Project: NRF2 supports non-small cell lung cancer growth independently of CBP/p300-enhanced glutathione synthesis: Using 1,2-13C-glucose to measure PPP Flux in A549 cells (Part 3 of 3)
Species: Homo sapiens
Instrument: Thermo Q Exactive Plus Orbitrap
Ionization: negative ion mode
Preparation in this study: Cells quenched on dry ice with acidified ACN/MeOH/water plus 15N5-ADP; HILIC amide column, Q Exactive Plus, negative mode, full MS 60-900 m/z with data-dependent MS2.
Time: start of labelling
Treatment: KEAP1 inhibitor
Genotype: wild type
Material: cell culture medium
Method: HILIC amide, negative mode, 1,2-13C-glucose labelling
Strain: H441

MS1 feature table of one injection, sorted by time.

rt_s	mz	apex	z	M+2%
58	493.184	1.3e5	-	-
58	214.050	1.2e5	-	-
58	449.044	9.0e4	-	-
58	351.221	1.8e6	1	-
58	299.026	1.4e6	-	-
58	337.236	8.8e5	-	-
58	237.149	6.4e5	-	-
58	63.808	3.3e5	-	-
58	285.065	3.1e5	-	-
58	359.048	2.9e5	-	-
58	421.299	2.3e5	-	-
58	303.233	2.3e5	-	-
58	523.331	2.2e5	-	-
58	507.030	2.0e5	1	-
58	207.138	2.0e5	-	-
58	74.989	2.0e5	-	-
58	492.180	1.7e5	-	-
58	482.783	1.5e5	-	-
58	235.170	1.5e5	-	-
58	209.118	1.4e5	-	-
58	300.043	1.4e5	-	-
58	95.980	1.3e5	-	-
58	301.006	1.2e5	-	-
58	146.024	1.0e5	-	-
58	431.139	8.8e4	-	-
58	99.006	7.4e4	-	-
58	224.027	1.8e6	1	7
58	219.102	1.6e6	1	-
58	353.210	2.5e5	-	-
58	316.057	2.4e5	-	-
58	412.219	2.2e5	-	-
58	225.149	1.9e5	-	-
58	173.081	1.4e5	-	-
58	213.022	1.1e5	-	-
58	128.009	8.4e4	-	-
59	277.144	5.9e5	1	-
59	193.090	3.0e5	-	-
59	299.202	2.5e5	-	-
59	375.024	2.4e5	-	-
59	187.097	2.2e5	-	-
59	393.268	2.1e5	-	-
59	88.969	1.8e5	-	-
59	251.059	1.8e5	-	-
59	156.004	1.7e5	-	-
59	217.011	1.5e5	-	-
59	258.241	1.3e5	-	-
59	302.242	1.3e5	-	-
59	177.091	9.4e4	-	-
59	298.046	1.7e6	1	-
59	315.058	1.3e6	-	-
59	207.011	5.3e5	-	-
59	166.014	4.1e5	-	-
59	317.212	3.3e5	-	-
59	185.118	2.4e5	-	-
59	387.229	2.1e5	-	-
59	389.291	2.0e5	-	-
59	433.012	1.8e5	-	-
59	413.222	1.7e5	-	-
59	338.239	1.6e5	-	-
59	375.258	1.4e5	-	-
59	203.110	1.4e5	-	-
59	243.053	1.2e5	-	-
59	301.041	1.2e5	-	-
59	128.034	1.2e5	-	-
59	166.050	1.2e5	-	-
59	238.153	1.1e5	-	-
59	279.160	1.1e5	-	-
59	299.044	1.2e6	-	-
59	101.023	1.0e6	-	-
59	410.222	5.7e5	-	-
59	213.185	3.0e5	-	-
59	157.086	2.5e5	-	-
59	301.023	2.2e5	-	-
59	433.317	1.9e5	-	-
59	337.025	1.9e5	-	-
59	317.055	1.8e5	-	-
59	294.982	1.2e5	-	-
59	112.039	9.3e4	-	-
59	313.238	9.0e4	-	-
59	61.032	7.3e4	-	-
59	158.060	4.0e5	-	-
59	123.055	3.3e5	-	-
59	390.204	2.8e5	-	-
59	169.876	2.7e5	-	-
59	235.133	2.0e5	-	-
59	124.000	2.0e5	-	-
59	346.872	1.7e5	-	-
59	196.024	9.6e4	-	-
59	331.033	8.3e4	-	-
59	113.034	8.1e4	-	-
60	127.000	1.0e6	-	-
60	145.049	2.3e5	-	-
60	195.029	2.1e5	-	-
60	378.053	2.0e5	-	-
60	165.022	1.9e5	-	-
60	305.082	1.8e5	-	-
60	128.996	1.6e5	-	-
60	427.032	1.5e5	-	-
60	127.075	1.3e5	-	-
60	176.842	1.3e5	-	-
